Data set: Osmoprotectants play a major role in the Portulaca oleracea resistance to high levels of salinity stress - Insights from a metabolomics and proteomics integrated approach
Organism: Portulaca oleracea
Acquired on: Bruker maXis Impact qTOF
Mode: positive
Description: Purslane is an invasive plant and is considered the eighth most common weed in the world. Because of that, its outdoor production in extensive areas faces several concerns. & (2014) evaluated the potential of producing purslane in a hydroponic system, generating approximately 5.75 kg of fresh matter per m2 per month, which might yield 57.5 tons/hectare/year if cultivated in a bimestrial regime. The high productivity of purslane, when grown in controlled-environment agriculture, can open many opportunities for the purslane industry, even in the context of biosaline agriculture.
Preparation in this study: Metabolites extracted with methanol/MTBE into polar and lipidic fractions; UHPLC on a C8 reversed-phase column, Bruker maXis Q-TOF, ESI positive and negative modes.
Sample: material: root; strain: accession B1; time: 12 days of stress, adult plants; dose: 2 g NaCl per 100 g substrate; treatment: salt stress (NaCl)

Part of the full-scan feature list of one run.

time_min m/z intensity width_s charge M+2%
15.28 435.3 1.4e3 4 - -
15.29 384.3 1.7e3 9 - -
15.29 284.3 2.1e3 8 - -
15.30 569.4 2.1e3 18 - -
15.30 699.4 1.9e3 4 - -
15.31 369.1 1.4e3 3 - -
15.32 655.4 2.2e3 6 - -
15.32 371.3 2.1e3 3 - -
15.32 349.2 1.4e3 4 - -
15.33 361.3 2.1e3 12 - -
15.33 238.1 1.4e3 2 - -
15.33 317.3 1.8e3 13 - -
15.33 280.3 1.7e3 5 - -
15.33 283.2 1.1e3 2 - -
15.34 548.4 2.2e3 39 - -
15.34 512.4 1.5e3 8 - -
15.34 550.9 1.4e3 8 - -
15.34 468.4 1.3e3 2 - -
15.34 284.3 1.9e3 3 - -
15.34 573.4 1.7e3 3 - -
15.34 415.3 1.5e3 2 - -
15.35 349.2 2.4e3 4 - -
15.35 250.2 1.2e3 6 - -
15.35 219.1 2.2e3 4 - -
15.36 305.3 2.3e3 5 - -
15.36 331.1 1.7e3 3 - -
15.36 293.2 1.4e3 3 - -
15.37 730.5 1.8e3 5 - -
15.37 150.1 1.5e3 1 - -
15.37 297.2 1.2e3 2 - -
15.37 363.3 1.3e3 5 - -
15.38 226.2 1.9e3 23 - -
15.38 385.3 2.0e3 8 - -
15.38 523.5 2.0e3 22 - -
15.38 529.4 1.8e3 5 - -
15.39 567.3 2.1e3 5 - -
15.39 310.3 1.7e3 2 - -
15.39 414.3 2.2e3 6 - -
15.39 370.3 1.9e3 5 - -
15.39 284.3 1.9e3 2 - -
15.39 485.3 1.9e3 6 - -
15.39 353.3 1.6e3 5 - -
15.39 238.1 1.5e3 4 - -
15.40 228.2 2.1e3 5 - -
15.40 268.1 1.6e3 3 - -
15.40 435.3 1.6e3 5 - -
15.40 479.3 1.7e3 3 - -
15.41 271.2 1.6e3 4 - -
15.42 144.0 1.9e3 33 - -
15.42 391.2 2.0e3 3 - -
15.43 162.0 1.6e3 4 - -
15.44 341.3 2.4e3 16 - -
15.44 297.2 1.1e3 3 - -
15.44 329.2 1.9e3 3 - -
15.44 284.3 1.8e3 5 - -
15.44 403.2 1.8e3 2 - -
15.45 567.3 1.3e3 3 - -
15.45 551.6 2.0e3 41 - -
15.45 325.2 1.7e3 2 - -
15.47 228.2 1.6e3 3 - -
15.47 310.2 1.5e3 3 - -
15.47 363.3 1.2e3 1 - -
15.48 250.2 1.5e3 7 - -
15.48 283.3 1.4e3 7 - -
15.48 523.6 2.0e3 35 - -
15.48 385.3 2.0e3 8 - -
15.50 585.4 1.2e3 4 - -
15.50 195.1 1.5e3 5 - -
15.51 136.0 1.5e3 2 - -
15.52 349.2 1.2e3 2 - -
15.53 411.3 1.5e3 4 - -
15.53 339.3 1.7e3 7 - -
15.54 81.0 1.2e3 3 - -
15.54 141.1 2.1e3 28 - -
15.55 245.1 1.5e3 6 - -
15.56 242.2 1.8e3 6 - -
15.57 600.5 1.4e3 2 - -
15.58 393.3 1.9e3 10 - -
15.58 194.1 1.8e3 6 - -
15.58 604.4 1.4e3 4 - -
15.59 636.0 1.5e3 4 - -
15.59 96.0 2.0e3 9 - -
15.59 283.2 1.2e3 4 - -
15.60 256.3 2.2e3 20 - -
15.60 307.2 1.5e3 4 - -
15.62 443.3 2.5e3 14 - -
15.63 517.4 1.5e3 4 - -
15.63 585.4 1.5e3 9 - -
15.65 98.5 1.4e3 8 - -
15.65 788.5 1.3e3 5 - -
15.65 250.2 1.5e3 11 - -
15.65 162.0 1.2e3 2 - -
15.66 134.0 1.6e3 5 - -
15.66 239.1 1.4e3 2 - -
15.67 141.1 1.6e3 10 - -
15.67 725.0 1.4e3 2 - -
15.68 638.4 2.3e3 20 - -
15.68 515.9 1.4e3 6 - -
15.69 664.5 1.4e3 5 - -
15.69 344.3 1.8e3 4 - -
